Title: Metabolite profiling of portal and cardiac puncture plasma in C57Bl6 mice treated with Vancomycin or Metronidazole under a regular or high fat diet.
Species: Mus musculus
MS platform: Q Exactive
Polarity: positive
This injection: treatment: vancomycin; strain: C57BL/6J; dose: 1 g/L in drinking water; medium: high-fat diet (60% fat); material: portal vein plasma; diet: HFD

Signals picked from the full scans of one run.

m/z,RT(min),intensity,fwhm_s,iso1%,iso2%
165.090,1.57,3.5e5,8,8,-
146.980,1.57,2.4e5,1,-,-
637.300,1.58,1.6e6,5,36,-
391.282,1.58,9.3e5,4,25,-
223.062,1.58,7.6e5,5,-,-
419.313,1.58,4.4e5,4,-,-
371.313,1.58,2.4e5,6,-,-
531.271,1.58,1.4e6,4,40,10
682.357,1.58,5.2e5,4,36,-
297.080,1.58,4.4e5,4,17,16
363.250,1.58,3.8e5,4,33,-
202.016,1.58,3.4e5,3,-,-
445.117,1.58,3.2e5,6,34,29
409.181,1.58,2.0e5,4,-,-
463.128,1.59,4.7e5,3,37,25
475.376,1.59,3.4e5,5,-,-
480.154,1.59,2.5e5,3,44,-
190.070,1.59,2.4e5,3,-,-
107.341,1.59,2.3e5,5,-,-
502.408,1.59,1.6e5,5,37,-
377.226,1.59,3.9e5,4,-,-
393.203,1.59,2.8e5,4,-,-
639.306,1.59,1.5e5,5,-,-
447.371,1.60,2.0e5,4,-,-
248.021,1.60,1.6e5,3,-,-
420.329,1.60,6.8e5,4,-,-
74.096,1.60,5.1e5,6,-,-
474.376,1.60,3.7e5,4,-,-
403.230,1.60,3.4e5,4,28,-
353.118,1.60,3.0e5,4,-,-
461.396,1.60,2.3e5,5,39,-
745.509,1.60,2.2e5,4,-,-
427.354,1.60,2.1e5,5,-,-
473.316,1.60,1.8e5,3,31,-
546.398,1.60,1.7e5,3,-,-
448.397,1.60,1.6e5,3,-,-
172.114,1.61,1.3e6,5,11,-
746.497,1.61,2.6e5,4,55,-
443.334,1.61,2.0e5,3,-,-
788.280,1.61,1.8e5,4,52,-
558.396,1.61,1.6e5,4,-,-
584.249,1.61,1.5e5,4,30,-
636.442,1.61,1.5e5,3,-,-
431.350,1.61,3.2e5,4,35,-
557.274,1.61,2.0e5,3,-,-
405.370,1.61,1.8e5,4,-,-
432.329,1.62,2.0e6,4,26,4
460.360,1.62,5.2e5,4,-,-
337.141,1.62,5.0e5,3,16,-
204.086,1.62,4.6e5,6,-,-
446.345,1.62,4.5e5,4,-,-
532.382,1.62,3.8e5,4,33,-
732.483,1.62,2.7e5,4,-,-
313.141,1.62,2.6e5,3,-,-
723.423,1.62,2.4e5,4,-,-
222.096,1.62,2.0e5,5,-,-
421.332,1.62,1.6e5,5,-,-
718.467,1.62,2.3e6,4,43,12
415.303,1.62,1.6e6,4,28,4
430.313,1.62,5.0e5,4,27,-
397.292,1.62,3.9e5,4,25,-
467.224,1.62,2.0e5,3,-,-
345.254,1.62,1.9e5,4,-,-
556.271,1.62,7.7e5,3,-,-
512.283,1.62,4.9e5,2,29,-
418.313,1.62,4.4e5,3,-,-
287.220,1.62,1.8e5,4,-,-
534.266,1.62,1.8e5,2,-,-
506.236,1.63,1.6e6,3,29,-
279.157,1.63,1.4e6,3,18,-
205.085,1.63,3.9e5,3,-,-
150.054,1.63,3.8e5,4,-,-
668.250,1.63,3.8e5,3,41,-
401.287,1.63,3.2e5,4,-,-
251.045,1.63,2.9e5,4,-,-
304.246,1.63,2.8e5,3,-,-
489.208,1.63,2.6e5,3,33,-
695.391,1.63,2.6e5,3,37,-
163.074,1.63,2.0e6,3,10,-
149.023,1.63,1.0e6,4,7,-
704.452,1.63,7.4e5,4,43,15
518.366,1.63,6.5e5,5,34,-
182.080,1.63,6.4e5,3,-,-
437.284,1.63,2.2e5,3,26,-
171.137,1.63,2.1e5,5,-,-
289.235,1.63,1.8e5,3,-,-
395.204,1.63,1.7e5,3,-,-
385.328,1.63,1.6e5,3,-,-
255.230,1.63,1.6e5,3,-,-
227.199,1.64,6.4e5,5,13,-
321.164,1.64,6.3e5,2,17,-
387.271,1.64,4.6e5,4,-,-
281.245,1.64,3.9e5,5,23,-
360.178,1.64,3.7e5,3,22,-
414.225,1.64,2.8e5,3,26,-
618.416,1.64,2.3e5,4,41,-
294.204,1.64,2.2e5,2,-,-
225.183,1.64,2.1e5,5,-,-
311.292,1.64,1.8e5,4,-,-
353.136,1.64,1.7e5,2,-,-
681.376,1.64,1.5e5,4,-,-
283.261,1.64,1.5e5,6,-,-
690.436,1.64,2.1e6,3,40,10
531.405,1.64,1.9e6,3,32,5
676.420,1.64,1.3e6,3,38,9
404.298,1.64,9.5e5,3,24,-
343.151,1.64,9.0e5,3,19,-
390.282,1.64,6.4e5,3,-,-
164.033,1.64,6.2e5,2,-,-
299.256,1.64,5.6e5,5,19,-
373.256,1.64,5.5e5,3,14,-
116.052,1.64,4.8e5,4,-,-
442.168,1.64,4.4e5,3,21,-
297.240,1.64,3.7e5,5,22,-
269.098,1.64,3.5e5,2,-,-
269.246,1.64,3.4e5,3,-,-
604.402,1.64,3.1e5,3,33,-
319.224,1.64,2.8e5,3,-,-
776.508,1.64,2.7e5,3,49,-
576.371,1.64,2.5e5,5,-,-
330.261,1.64,2.5e5,3,-,-
446.236,1.64,2.2e5,2,-,-
504.277,1.64,2.2e5,3,-,-
402.281,1.64,2.1e5,3,-,-
263.126,1.64,1.9e5,6,-,-
429.282,1.64,1.7e5,4,-,-
241.215,1.64,1.6e5,5,-,-
325.235,1.64,1.5e5,3,-,-
141.127,1.64,1.5e5,4,-,-
662.406,1.65,1.3e6,3,38,9
446.308,1.65,9.6e5,6,33,-
199.168,1.65,7.7e5,4,-,-
223.168,1.65,6.5e5,5,20,-
144.981,1.65,5.1e5,1,-,-
279.230,1.65,4.6e5,7,22,-
376.267,1.65,4.6e5,2,20,-
359.240,1.65,4.1e5,3,-,-
443.309,1.65,3.4e5,3,30,-
578.256,1.65,3.4e5,4,-,-
590.386,1.65,3.1e5,4,31,-
295.224,1.65,3.1e5,5,-,-
146.979,1.65,3.0e5,2,-,-
149.059,1.65,1.6e5,2,-,-
297.056,1.65,1.5e5,2,-,-
461.361,1.65,2.3e5,7,-,-
562.355,1.65,1.9e5,5,-,-
86.096,1.66,4.2e5,2,-,-
487.324,1.66,4.0e5,3,-,-
474.338,1.66,2.2e5,5,-,-
501.339,1.66,2.2e5,4,-,-
521.417,1.66,1.5e5,5,-,-
504.350,1.66,8.3e5,4,32,-
648.390,1.66,6.6e5,4,34,9
495.290,1.66,3.3e5,3,37,-
463.375,1.66,2.4e5,8,-,-
667.361,1.66,2.0e5,3,-,-
473.308,1.67,2.1e6,4,23,-
455.297,1.67,5.4e5,4,27,-
460.297,1.67,4.9e5,2,-,-
481.274,1.67,3.9e5,3,26,-
285.092,1.67,2.8e5,4,-,-
251.199,1.67,2.4e5,5,-,-
559.380,1.67,2.1e5,4,42,-
734.271,1.67,2.1e5,3,-,-
250.986,1.67,2.0e5,3,-,-
590.422,1.67,2.0e5,5,36,-
149.132,1.67,2.3e5,4,-,-
567.346,1.67,1.7e5,2,-,-
666.613,1.67,1.1e6,4,46,13
441.282,1.67,6.9e5,4,25,-
634.375,1.67,6.5e5,4,32,-
161.132,1.67,4.5e5,4,-,-
135.116,1.67,4.2e5,3,-,-
385.344,1.67,3.4e5,4,-,-
243.209,1.67,3.3e5,3,-,-
147.116,1.67,3.3e5,3,-,-
175.147,1.67,2.9e5,3,-,-
545.365,1.67,2.4e5,4,-,-
383.328,1.67,1.8e5,3,-,-
257.225,1.67,1.5e5,3,-,-
223.987,1.68,8.9e5,5,-,-
577.410,1.68,7.7e5,4,21,-
121.100,1.68,2.6e5,3,-,-
383.364,1.68,2.1e5,2,-,-
219.209,1.68,2.0e5,3,-,-
203.178,1.68,1.9e5,2,-,-
92.335,1.68,1.9e5,3,-,-
189.163,1.68,1.6e5,4,-,-
569.305,1.68,1.6e5,4,-,-
413.214,1.68,3.6e5,8,-,-
123.116,1.68,2.0e5,5,-,-
205.194,1.68,1.5e5,2,-,-
562.391,1.69,1.1e6,4,38,-
391.282,1.69,1.0e6,3,28,-
614.239,1.69,3.0e5,4,-,-
432.292,1.69,2.2e5,6,-,-
553.332,1.69,2.5e6,4,36,8
513.339,1.69,2.5e6,4,32,8
576.407,1.69,2.4e6,4,-,-
502.241,1.69,9.0e5,4,26,-
620.359,1.69,4.5e5,4,39,-
418.277,1.69,4.2e5,6,-,-
432.266,1.70,1.3e6,2,-,-
499.323,1.70,8.9e5,4,-,-
453.243,1.70,6.9e5,3,24,-
373.271,1.70,5.1e5,3,30,-
414.254,1.70,4.7e5,4,-,-
502.334,1.70,4.4e5,5,23,-
394.223,1.70,3.1e5,4,-,-
516.350,1.70,3.1e5,5,35,-
271.204,1.70,2.3e5,2,-,-
228.085,1.70,2.2e5,4,-,-
479.258,1.70,2.1e5,3,-,-
196.059,1.70,2.0e5,3,-,-
483.232,1.70,1.8e5,3,-,-
327.251,1.70,1.6e5,5,-,-
317.193,1.70,1.6e6,4,16,-
539.316,1.70,5.7e5,4,31,-
320.204,1.70,3.9e5,7,-,-
440.231,1.70,3.3e5,3,-,-
396.239,1.70,2.5e5,2,-,-
611.498,1.70,2.0e5,2,-,-
180.101,1.70,1.7e5,4,-,-
334.220,1.71,1.6e6,4,23,-
219.194,1.71,3.0e5,5,-,-
325.250,1.71,2.7e5,3,-,-
476.355,1.71,2.4e5,5,-,-
413.250,1.71,1.9e6,3,-,-
458.271,1.71,1.4e6,3,-,-
517.334,1.71,1.1e6,4,-,-
345.225,1.71,6.6e5,6,17,-
362.251,1.71,6.5e5,6,-,-
478.202,1.71,3.2e5,4,-,-
678.399,1.71,3.2e5,3,-,-
606.344,1.71,3.1e5,4,-,-
449.146,1.71,2.8e5,3,-,-
546.361,1.71,2.5e5,3,-,-
592.328,1.71,2.2e5,3,-,-
335.234,1.71,1.7e5,3,-,-
474.303,1.72,2.4e6,4,25,-
439.227,1.72,1.5e6,3,-,-
354.248,1.72,8.1e5,3,-,-
646.535,1.72,7.3e5,3,49,-
86.096,1.72,5.8e5,2,-,-
313.235,1.72,5.5e5,5,-,-
466.247,1.72,4.5e5,4,-,-
413.287,1.72,3.9e5,5,-,-
500.327,1.72,3.3e5,2,-,-
391.272,1.72,3.1e5,2,-,-
541.274,1.72,3.1e5,2,-,-
502.262,1.72,2.1e5,7,-,-
671.265,1.72,1.8e5,3,-,-
448.323,1.72,9.3e5,4,33,-
518.331,1.72,4.7e5,3,-,-
404.261,1.72,3.6e5,6,-,-
390.245,1.72,2.8e5,5,-,-
418.173,1.72,2.7e5,5,-,-
345.261,1.72,1.8e5,3,-,-
524.245,1.72,1.5e5,2,-,-
431.297,1.72,1.3e6,5,20,-
306.189,1.72,8.8e5,4,-,-
430.239,1.72,5.7e5,2,-,-
274.199,1.72,5.4e5,9,-,-
459.275,1.72,4.0e5,3,-,-
294.152,1.72,3.8e5,5,-,-
303.178,1.72,3.5e5,4,-,-
478.231,1.72,2.2e5,3,-,-
487.287,1.72,1.6e5,2,-,-
331.245,1.73,6.3e5,4,-,-
331.209,1.73,5.1e5,5,-,-
425.249,1.73,4.5e5,5,-,-
348.235,1.73,4.3e5,6,-,-
397.219,1.73,3.6e5,4,-,-
522.235,1.73,2.0e5,2,-,-
119.085,1.73,2.2e6,7,-,-
385.219,1.73,2.1e6,3,20,-
277.126,1.73,1.7e6,5,17,-
511.285,1.73,1.5e6,3,24,-
648.624,1.73,1.4e6,3,48,-
425.212,1.73,1.1e6,3,21,-
451.227,1.73,7.6e5,3,24,-
650.639,1.73,5.1e5,3,47,-
630.613,1.73,4.6e5,3,46,29
238.179,1.73,4.1e5,3,-,-
157.049,1.73,3.1e5,4,-,-
273.215,1.73,2.5e5,3,-,-
439.264,1.73,2.2e5,3,-,-
453.280,1.73,2.2e5,3,-,-
187.125,1.73,1.5e5,2,-,-
497.269,1.74,2.1e6,3,26,-
317.230,1.74,1.7e6,3,23,-
256.189,1.74,1.7e6,3,-,-
465.243,1.74,1.2e6,6,-,-
371.204,1.74,1.1e6,2,21,-
385.256,1.74,9.8e5,3,19,-
411.196,1.74,7.9e5,3,24,-
437.212,1.74,7.4e5,5,26,-
399.271,1.74,4.4e5,4,-,-
374.251,1.74,3.6e5,4,-,-
646.608,1.74,3.4e5,3,-,-
453.165,1.74,3.0e5,2,-,-
636.623,1.74,2.2e5,3,-,-
634.608,1.74,1.7e5,2,-,-
597.266,1.74,1.6e5,3,-,-
355.282,1.74,1.5e5,2,-,-
388.266,1.74,4.7e5,4,-,-
157.121,1.74,4.1e5,6,-,-
129.127,1.74,1.9e5,3,-,-
111.116,1.74,1.7e5,3,-,-
339.213,1.74,1.7e5,3,-,-
288.215,1.74,1.5e5,3,-,-
267.170,1.75,2.5e6,3,17,-
483.253,1.75,1.6e6,4,-,-
420.293,1.75,1.4e6,3,22,-
299.219,1.75,1.4e6,4,20,-
623.611,1.75,6.5e5,3,-,-
620.593,1.75,6.3e5,3,51,-
207.137,1.75,5.4e5,8,-,-
203.090,1.75,5.1e5,5,-,-
411.234,1.75,4.3e5,5,-,-
388.157,1.75,3.9e5,4,-,-
397.181,1.75,3.8e5,2,-,-
448.184,1.75,3.7e5,3,-,-
211.108,1.75,3.4e5,3,-,-
347.223,1.75,3.1e5,3,-,-
441.245,1.75,2.6e5,4,-,-
269.209,1.75,2.5e5,7,-,-
602.583,1.75,2.4e5,2,-,-
98.984,1.75,2.2e5,2,-,-
265.102,1.75,2.2e5,3,-,-
292.173,1.75,2.0e5,3,-,-
131.533,1.75,1.8e5,3,-,-
455.261,1.75,1.8e5,2,-,-
167.153,1.75,1.7e5,1,-,-
461.271,1.75,2.1e6,3,26,-
375.199,1.75,1.7e6,3,18,-
423.196,1.75,5.1e5,5,-,-
217.142,1.75,4.5e5,3,-,-
604.599,1.75,3.8e5,3,59,-
195.137,1.75,3.6e5,5,-,-
279.111,1.75,3.1e5,2,-,-
357.188,1.75,2.8e5,4,-,-
302.230,1.75,2.7e5,4,-,-
205.142,1.75,2.4e5,2,-,-
243.194,1.75,1.9e5,3,-,-
153.126,1.75,1.9e5,3,-,-
155.046,1.75,1.7e5,2,-,-
389.251,1.76,9.8e5,3,-,-
129.090,1.76,4.9e5,6,-,-
265.178,1.76,2.8e5,5,-,-
348.272,1.76,2.1e5,1,-,-
287.220,1.76,1.9e5,3,-,-
387.235,1.76,1.7e5,2,-,-
447.256,1.76,2.1e6,3,22,-
432.189,1.76,2.0e6,4,27,-
417.282,1.76,1.6e6,5,-,-
346.220,1.76,1.5e6,5,-,-
406.277,1.76,1.4e6,3,22,-
622.608,1.76,1.4e6,3,-,-
371.240,1.76,1.3e6,3,-,-
357.224,1.76,8.3e5,4,-,-
156.137,1.76,7.2e5,3,-,-
325.197,1.76,6.5e5,4,-,-
371.276,1.76,3.5e5,3,-,-
102.091,1.76,2.9e5,2,-,-
311.219,1.76,2.5e5,5,-,-
383.203,1.76,2.2e5,5,-,-
219.136,1.76,1.8e5,7,-,-
608.594,1.76,1.8e5,2,-,-
300.215,1.76,1.7e5,3,-,-
316.181,1.76,1.7e5,1,-,-
416.224,1.76,1.6e5,2,-,-
449.188,1.76,1.5e5,2,-,-
343.209,1.76,1.7e6,5,18,-
378.209,1.76,1.7e6,3,15,-
332.204,1.76,1.4e6,3,17,-
273.204,1.76,8.7e5,3,18,-
237.147,1.76,8.2e5,8,-,-
364.230,1.76,7.4e5,5,21,-
375.235,1.76,7.3e5,3,-,-
246.168,1.76,7.0e5,5,-,-
358.219,1.76,6.6e5,5,-,-
327.214,1.76,6.3e5,5,-,-
258.169,1.76,6.2e5,3,-,-
470.241,1.76,5.8e5,3,-,-
272.184,1.76,5.8e5,6,-,-
297.203,1.76,4.7e5,5,-,-
251.163,1.76,4.6e5,4,-,-
295.188,1.76,4.2e5,5,-,-
594.578,1.76,4.0e5,2,40,-
253.178,1.76,4.0e5,5,-,-
391.212,1.76,3.8e5,2,-,-
666.635,1.76,2.9e5,2,-,-
152.106,1.76,2.9e5,3,-,-
230.173,1.76,2.7e5,3,-,-
309.204,1.76,2.6e5,4,-,-
631.234,1.76,2.5e5,4,-,-
454.170,1.76,2.4e5,5,-,-
165.127,1.76,1.7e5,2,-,-
215.163,1.76,1.6e5,2,-,-
